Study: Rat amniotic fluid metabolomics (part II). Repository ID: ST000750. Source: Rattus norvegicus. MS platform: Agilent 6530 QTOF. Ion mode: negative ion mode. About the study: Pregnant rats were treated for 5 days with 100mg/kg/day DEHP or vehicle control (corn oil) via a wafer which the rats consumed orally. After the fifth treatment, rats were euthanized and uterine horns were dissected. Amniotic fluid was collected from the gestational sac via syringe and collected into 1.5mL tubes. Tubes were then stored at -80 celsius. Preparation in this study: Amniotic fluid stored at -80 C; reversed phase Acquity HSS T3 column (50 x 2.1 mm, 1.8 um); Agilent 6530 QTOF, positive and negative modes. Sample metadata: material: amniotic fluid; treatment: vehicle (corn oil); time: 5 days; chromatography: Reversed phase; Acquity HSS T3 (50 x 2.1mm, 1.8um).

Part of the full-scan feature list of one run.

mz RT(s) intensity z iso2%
764.581 1510 5.1e3 1 -
128.881 1510 1.8e3 - -
164.836 1510 1.6e3 - -
195.849 1510 1.0e3 - -
886.554 1511 1.3e3 - -
818.577 1511 1.8e3 - -
271.835 1511 9.8e2 - -
378.918 1512 1.5e3 - -
166.922 1512 1.2e3 - -
174.869 1512 1.4e3 - -
269.840 1513 9.9e2 - -
842.534 1514 4.5e3 1 -
910.522 1514 2.2e3 1 -
972.492 1514 1.9e3 1 -
183.854 1514 1.2e3 - -
194.928 1514 1.1e3 - -
904.503 1514 2.0e3 1 -
200.859 1515 1.1e3 - -
675.477 1515 2.9e3 1 52
162.931 1515 1.3e3 - -
268.850 1515 1.3e3 - -
166.924 1516 1.6e3 - -
232.917 1516 1.5e3 - -
625.459 1516 1.1e3 - -
574.220 1517 2.1e3 1 96
926.577 1518 1.1e3 1 -
768.553 1518 9.9e2 1 -
584.251 1518 1.6e3 1 72
920.555 1518 1.1e3 1 -
988.542 1518 1.0e3 1 -
858.590 1519 2.7e3 1 26
780.569 1519 2.1e3 1 44
180.973 1519 1.1e3 - -
260.907 1519 1.0e3 - -
218.957 1519 1.7e3 - -
794.583 1519 1.3e3 - -
879.662 1519 1.1e3 - -
284.266 1519 1.1e3 - -
795.594 1519 1.0e3 - -
776.558 1520 3.1e3 1 -
726.545 1520 2.6e3 1 13
871.616 1520 2.4e3 1 -
793.596 1520 2.0e3 - -
170.870 1520 1.0e3 - -
933.584 1520 1.0e3 - -
856.608 1520 4.2e3 1 -
886.536 1520 1.5e3 1 -
369.241 1520 1.0e3 1 58
159.947 1521 2.0e3 - -
203.884 1521 1.5e3 - -
983.994 1521 1.4e3 - -
651.475 1521 1.3e3 1 50
924.590 1521 1.3e3 1 -
348.949 1521 1.1e3 - -
818.535 1521 2.9e3 1 -
602.528 1521 2.6e3 1 40
967.004 1521 1.9e3 - -
880.611 1521 1.9e3 1 -
218.955 1521 1.5e3 - -
846.578 1521 9.9e2 1 -
842.628 1522 4.1e3 1 48
938.600 1522 3.0e3 1 45
698.503 1522 2.5e3 1 -
852.659 1522 2.5e3 1 -
138.897 1524 2.0e3 - -
197.808 1526 2.2e3 - -
125.873 1526 1.3e3 - -
233.860 1526 1.1e3 - -
874.579 1526 3.2e3 1 25
936.551 1526 1.4e3 1 -
942.562 1526 1.4e3 - -
796.565 1527 2.5e3 1 54
195.849 1527 1.2e3 - -
830.644 1527 1.7e3 1 -
184.901 1527 1.4e3 - -
942.570 1527 1.3e3 1 -
269.840 1527 1.1e3 - -
199.805 1528 1.2e3 - -
232.915 1528 1.4e3 - -
174.873 1528 1.1e3 - -
414.888 1529 1.1e3 - -
164.837 1530 1.5e3 - -
778.571 1530 1.1e3 - -
798.547 1530 1.0e3 - -
199.847 1531 1.2e3 - -
924.596 1531 1.1e3 - -
249.844 1531 1.1e3 - -
857.613 1532 1.9e3 1 -
183.856 1532 1.3e3 - -
230.874 1532 1.7e3 - -
209.834 1532 1.5e3 - -
372.900 1533 1.4e3 - -
369.238 1533 1.1e3 - -
201.888 1534 3.7e3 - -
840.615 1534 1.7e3 1 19
260.904 1534 1.3e3 - -
278.887 1534 1.1e3 - -
744.555 1535 4.2e3 1 14
829.644 1535 3.2e3 1 23
231.931 1536 1.3e3 - -
